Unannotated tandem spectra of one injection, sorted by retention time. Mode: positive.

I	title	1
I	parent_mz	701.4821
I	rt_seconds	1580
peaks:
(70.0651 21)
(90.9763 30)
(115.0860 24)
(226.9514 41)
(283.2629 20)
(309.2784 20)
(362.9249 22)
(701.4794 1000)

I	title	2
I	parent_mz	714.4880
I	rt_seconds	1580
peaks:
(309.2788 58)
(310.2824 15)
(714.4876 1000)

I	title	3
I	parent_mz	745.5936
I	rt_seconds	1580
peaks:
(714.4875 708)
(714.9890 491)
(715.4910 148)
(745.5936 1000)

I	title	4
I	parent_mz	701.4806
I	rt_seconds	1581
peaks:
(70.0646 20)
(226.9513 21)
(283.2640 14)
(309.2793 18)
(362.9249 12)
(701.4797 1000)

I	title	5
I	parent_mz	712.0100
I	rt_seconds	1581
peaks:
(67.0538 28)
(69.0694 42)
(81.0701 33)
(83.0850 21)
(95.0854 33)
(97.1010 22)
(129.9874 22)
(265.2513 24)
(265.9629 63)
(271.1514 27)
(304.9733 28)
(309.2786 1000)
(310.2817 204)
(311.2838 27)
(507.3636 23)
(551.3935 21)
(709.9667 26)
(712.0069 47)

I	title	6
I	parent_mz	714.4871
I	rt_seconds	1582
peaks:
(309.2784 51)
(310.2818 14)
(714.4864 1000)

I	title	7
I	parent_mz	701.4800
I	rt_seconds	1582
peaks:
(70.0649 13)
(90.9759 9)
(115.0866 9)
(226.9509 18)
(283.2624 20)
(309.2791 19)
(362.9257 8)
(701.4789 1000)

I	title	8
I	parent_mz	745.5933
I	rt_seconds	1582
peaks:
(692.4738 23)
(714.4874 866)
(714.9891 547)
(715.4907 189)
(715.9930 32)
(745.5934 1000)

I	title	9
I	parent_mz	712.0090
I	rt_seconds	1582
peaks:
(67.0539 28)
(69.0695 42)
(81.0692 34)
(83.0852 27)
(93.0697 25)
(95.0855 47)
(135.1173 23)
(265.2512 27)
(265.9614 45)
(271.1504 32)
(309.2788 1000)
(310.2820 217)
(311.2863 22)
(709.4656 30)
(709.9681 26)
(710.4710 22)
(712.0133 42)

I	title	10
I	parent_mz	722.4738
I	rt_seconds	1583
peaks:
(115.0865 26)
(309.2780 30)
(692.4717 64)
(720.5812 126)
(720.6292 64)
(722.4739 1000)

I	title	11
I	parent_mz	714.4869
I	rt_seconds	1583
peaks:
(309.2788 62)
(310.2818 17)
(714.4876 1000)

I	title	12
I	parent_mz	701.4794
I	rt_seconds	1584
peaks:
(70.0646 9)
(90.9766 10)
(226.9513 11)
(283.2627 18)
(309.2778 16)
(310.2817 9)
(362.9243 9)
(701.4790 1000)

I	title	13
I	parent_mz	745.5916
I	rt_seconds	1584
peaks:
(714.4866 869)
(714.9890 560)
(715.4899 201)
(715.9929 30)
(745.5931 1000)

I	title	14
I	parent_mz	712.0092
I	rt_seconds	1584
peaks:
(67.0542 35)
(69.0694 42)
(81.0696 31)
(83.0854 38)
(95.0853 38)
(109.1009 29)
(265.2523 30)
(265.9638 39)
(271.1504 28)
(304.9734 21)
(309.2789 1000)
(310.2819 181)
(311.2862 26)
(393.2083 28)
(709.4680 38)
(709.9666 43)
(710.4719 41)
(712.0107 51)

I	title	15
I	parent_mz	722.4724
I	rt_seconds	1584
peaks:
(70.0649 39)
(692.4735 67)
(720.5814 129)
(720.6318 54)
(722.4740 1000)

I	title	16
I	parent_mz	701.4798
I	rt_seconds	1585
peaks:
(70.0648 7)
(90.9764 8)
(226.9517 18)
(283.2626 22)
(284.2649 6)
(294.9383 6)
(309.2786 24)
(310.2817 6)
(362.9268 8)
(701.4793 1000)

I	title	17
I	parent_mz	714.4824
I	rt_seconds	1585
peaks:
(69.0694 5)
(265.9629 5)
(309.2788 56)
(310.2823 14)
(714.4881 1000)

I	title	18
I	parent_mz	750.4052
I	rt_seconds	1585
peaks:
(219.0929 59)
(331.1465 41)
(471.1504 29)
(709.3773 165)
(710.3804 89)
(711.3785 99)
(712.3816 42)
(714.4875 1000)
(714.9896 802)
(715.4915 357)
(715.9912 143)
(716.4919 29)
(747.6027 27)

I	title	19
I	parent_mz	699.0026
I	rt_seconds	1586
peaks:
(283.2627 1000)
(284.2675 183)
(309.2779 568)
(310.2820 189)

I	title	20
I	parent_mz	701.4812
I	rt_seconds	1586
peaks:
(70.0650 6)
(90.9762 7)
(115.0866 6)
(226.9515 17)
(283.2636 25)
(309.2784 22)
(362.9266 7)
(405.3467 7)
(701.4797 1000)

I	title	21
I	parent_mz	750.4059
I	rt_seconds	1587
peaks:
(147.1172 55)
(191.1439 52)
(219.0928 206)
(299.0244 48)
(331.1438 121)
(471.1496 91)
(473.1471 57)
(709.3786 533)
(710.3834 289)
(711.3808 231)
(712.3812 68)
(714.4872 1000)
(714.9893 950)
(715.4908 437)
(715.9896 146)
(716.4911 53)

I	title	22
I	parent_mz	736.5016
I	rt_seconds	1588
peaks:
(309.2798 38)
(701.4807 204)
(701.9819 151)
(702.4844 61)
(702.9847 42)
(736.5014 1000)

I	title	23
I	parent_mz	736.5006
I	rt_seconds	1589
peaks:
(309.2799 39)
(701.4797 47)
(701.9795 41)
(702.4821 20)
(736.5007 1000)

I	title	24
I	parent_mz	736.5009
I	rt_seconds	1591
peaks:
(309.2782 33)
(310.2830 12)
(701.4824 8)
(701.9820 10)
(736.5009 1000)

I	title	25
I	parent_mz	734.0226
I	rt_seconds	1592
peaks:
(309.2787 1000)
(310.2820 220)
(701.4813 91)
(701.9819 91)
(734.0218 127)

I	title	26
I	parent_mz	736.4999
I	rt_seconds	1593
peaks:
(309.2783 53)
(310.2825 15)
(701.9814 5)
(736.5002 1000)

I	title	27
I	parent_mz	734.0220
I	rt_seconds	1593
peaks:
(69.0701 62)
(309.2784 1000)
(310.2823 224)
(734.0245 92)

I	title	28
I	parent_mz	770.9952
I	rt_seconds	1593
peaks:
(90.9766 46)
(226.9515 32)
(727.4805 36)
(736.5005 1000)
(737.0018 898)
(737.5038 401)
(738.0067 136)

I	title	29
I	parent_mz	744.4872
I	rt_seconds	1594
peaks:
(166.9750 72)
(226.9523 40)
(265.9613 60)
(714.4872 54)
(742.6148 59)
(744.4857 1000)

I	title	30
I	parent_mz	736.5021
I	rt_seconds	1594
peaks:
(309.2788 60)
(310.2829 18)
(736.5009 1000)

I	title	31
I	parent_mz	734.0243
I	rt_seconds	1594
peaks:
(69.0699 41)
(83.0856 32)
(93.0710 28)
(97.1015 37)
(109.1017 28)
(265.2527 31)
(309.2792 1000)
(310.2826 233)
(734.0237 71)

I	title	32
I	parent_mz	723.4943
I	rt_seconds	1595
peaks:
(283.2625 27)
(723.4924 1000)

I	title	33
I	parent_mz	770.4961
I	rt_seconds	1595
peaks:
(226.9515 39)
(727.4772 25)
(736.5012 1000)
(737.0028 819)
(737.5043 404)
(738.0045 157)

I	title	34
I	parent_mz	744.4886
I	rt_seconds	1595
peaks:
(166.9745 48)
(226.9509 29)
(265.9614 35)
(714.4852 38)
(742.6155 37)
(744.4866 1000)

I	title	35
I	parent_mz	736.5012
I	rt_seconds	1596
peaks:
(309.2787 64)
(310.2821 17)
(736.5009 1000)

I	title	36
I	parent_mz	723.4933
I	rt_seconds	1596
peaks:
(283.2625 23)
(309.2791 25)
(723.4927 1000)

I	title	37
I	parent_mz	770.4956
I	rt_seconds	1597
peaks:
(90.9773 28)
(226.9519 22)
(362.9265 24)
(727.4789 28)
(728.4856 23)
(736.5014 1000)
(737.0025 910)
(737.5044 414)
(738.0052 145)
(738.5062 35)

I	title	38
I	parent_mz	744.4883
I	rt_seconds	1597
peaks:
(166.9758 66)
(265.9617 27)
(309.2780 28)
(714.4899 47)
(742.6151 35)
(744.4871 1000)

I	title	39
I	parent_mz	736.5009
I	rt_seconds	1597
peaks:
(309.2791 65)
(310.2822 17)
(736.5010 1000)

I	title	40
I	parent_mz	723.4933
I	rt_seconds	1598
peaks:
(283.2628 22)
(309.2791 21)
(723.4933 1000)

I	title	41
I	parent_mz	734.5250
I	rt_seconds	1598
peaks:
(67.0539 31)
(81.0700 35)
(83.0851 46)
(93.0698 27)
(95.0857 30)
(97.1012 37)
(265.2531 37)
(271.1515 39)
(309.2787 1000)
(310.2819 255)
(393.2090 32)
(437.2357 28)
(727.4958 34)
(731.9822 40)
(734.5260 73)

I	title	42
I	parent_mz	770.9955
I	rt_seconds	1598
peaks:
(362.9260 20)
(727.4824 26)
(736.5006 1000)
(737.0027 772)
(737.5040 341)
(738.0062 120)
(738.5093 35)

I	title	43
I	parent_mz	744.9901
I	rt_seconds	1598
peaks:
(166.9749 64)
(714.4876 99)
(714.9900 57)
(744.9900 1000)

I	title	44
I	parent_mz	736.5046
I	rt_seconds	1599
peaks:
(309.2791 55)
(310.2816 13)
(736.5016 1000)

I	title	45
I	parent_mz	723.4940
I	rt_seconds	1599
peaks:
(283.2639 30)
(309.2784 19)
(723.4937 1000)

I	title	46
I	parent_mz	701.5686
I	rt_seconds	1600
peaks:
(115.0859 43)
(226.9512 115)
(405.3460 62)
(631.4644 106)
(632.4715 62)
(701.5683 1000)

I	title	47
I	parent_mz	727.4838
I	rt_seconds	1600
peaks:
(137.0692 74)
(724.4958 35)
(724.9951 308)
(725.4973 131)
(727.4808 1000)

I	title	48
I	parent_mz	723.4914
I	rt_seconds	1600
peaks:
(283.2634 25)
(309.2794 19)
(723.4926 1000)

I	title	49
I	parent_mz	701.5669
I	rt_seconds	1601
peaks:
(115.0867 37)
(226.9511 93)
(405.3462 36)
(631.4648 53)
(632.4694 38)
(701.5673 1000)

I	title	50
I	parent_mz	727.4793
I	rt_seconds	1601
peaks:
(137.0681 85)
(724.9969 249)
(725.5001 103)
(727.4804 1000)

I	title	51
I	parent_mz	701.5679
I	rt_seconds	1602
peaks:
(70.0652 60)
(90.9767 44)
(115.0859 44)
(226.9514 101)
(405.3497 43)
(631.4653 43)
(632.4694 33)
(701.5686 1000)

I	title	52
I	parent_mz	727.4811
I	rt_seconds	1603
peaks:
(137.0680 49)
(724.9971 175)
(725.4994 85)
(727.4810 1000)

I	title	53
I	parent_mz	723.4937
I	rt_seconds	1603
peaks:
(283.2621 20)
(309.2798 16)
(723.4937 1000)

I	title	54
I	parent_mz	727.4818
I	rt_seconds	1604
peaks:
(137.0690 60)
(724.9974 122)
(725.4998 55)
(727.4814 1000)

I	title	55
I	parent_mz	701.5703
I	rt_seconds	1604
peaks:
(70.0650 79)
(90.9760 58)
(115.0868 58)
(226.9521 128)
(405.3474 45)
(701.5699 1000)

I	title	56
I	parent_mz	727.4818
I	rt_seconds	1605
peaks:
(137.0687 37)
(724.9992 43)
(725.4992 21)
(727.4818 1000)

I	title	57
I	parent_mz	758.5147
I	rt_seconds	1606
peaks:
(309.2773 48)
(723.4927 47)
(723.9903 29)
(758.5133 1000)

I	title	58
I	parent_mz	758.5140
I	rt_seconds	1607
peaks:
(309.2785 41)
(758.5139 1000)

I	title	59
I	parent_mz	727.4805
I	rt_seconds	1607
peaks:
(137.0684 51)
(724.9994 20)
(727.4816 1000)

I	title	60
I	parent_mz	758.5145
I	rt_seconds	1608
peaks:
(309.2791 57)
(310.2828 13)
(758.5143 1000)

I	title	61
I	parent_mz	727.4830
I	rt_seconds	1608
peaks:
(137.0681 46)
(727.4803 1000)

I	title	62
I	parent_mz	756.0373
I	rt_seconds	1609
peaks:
(309.2784 1000)
(310.2810 235)
(756.0344 132)

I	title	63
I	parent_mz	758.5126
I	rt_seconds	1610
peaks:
(309.2788 57)
(310.2806 10)
(756.0372 5)
(758.5133 1000)

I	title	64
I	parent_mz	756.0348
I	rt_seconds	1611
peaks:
(309.2788 1000)
(310.2822 251)
(756.0373 115)

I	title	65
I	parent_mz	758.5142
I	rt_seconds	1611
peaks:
(309.2784 63)
(310.2823 16)
(756.5367 6)
(758.5141 1000)

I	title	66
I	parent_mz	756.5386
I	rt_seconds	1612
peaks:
(69.0693 51)
(287.1468 49)
(309.2784 1000)
(310.2823 258)
(756.5396 95)

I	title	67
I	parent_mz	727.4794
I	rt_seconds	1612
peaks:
(137.0686 27)
(727.4816 1000)

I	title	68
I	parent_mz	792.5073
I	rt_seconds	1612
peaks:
(86.0959 142)
(727.4792 52)
(758.5135 1000)
(759.0153 841)
(759.5175 406)
(760.0203 150)

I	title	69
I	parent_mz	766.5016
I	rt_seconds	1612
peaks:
(727.4810 279)
(728.4878 87)
(766.5026 1000)

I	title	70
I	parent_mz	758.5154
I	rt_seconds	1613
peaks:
(309.2792 60)
(310.2823 16)
(758.5151 1000)

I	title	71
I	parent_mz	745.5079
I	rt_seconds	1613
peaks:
(166.9761 46)
(745.5071 1000)

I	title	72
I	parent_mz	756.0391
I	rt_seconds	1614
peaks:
(69.0699 55)
(81.0695 43)
(309.2794 1000)
(310.2823 264)
(753.9953 53)
(754.4970 45)
(756.0387 115)

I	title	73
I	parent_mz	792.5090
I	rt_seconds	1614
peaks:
(86.0967 107)
(727.4828 50)
(758.5143 1000)
(759.0159 838)
(759.5178 479)
(760.0184 179)
(760.5225 51)

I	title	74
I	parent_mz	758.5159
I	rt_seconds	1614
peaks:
(309.2788 61)
(310.2825 18)
(756.0353 6)
(756.5396 7)
(758.5143 1000)

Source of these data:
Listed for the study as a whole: Alphaproteobacteria, Gammaproteobacteria, Epsilonproteobacteria, Rubrobacteridae
MS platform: maXis
Extract: acetone extract of biomass
Material: bacterial cells
Method: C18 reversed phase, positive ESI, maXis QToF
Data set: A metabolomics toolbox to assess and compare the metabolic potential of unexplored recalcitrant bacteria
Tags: recalcitrant bacteria, marine bacteria, soil bacteria, novel bacteria species
Repository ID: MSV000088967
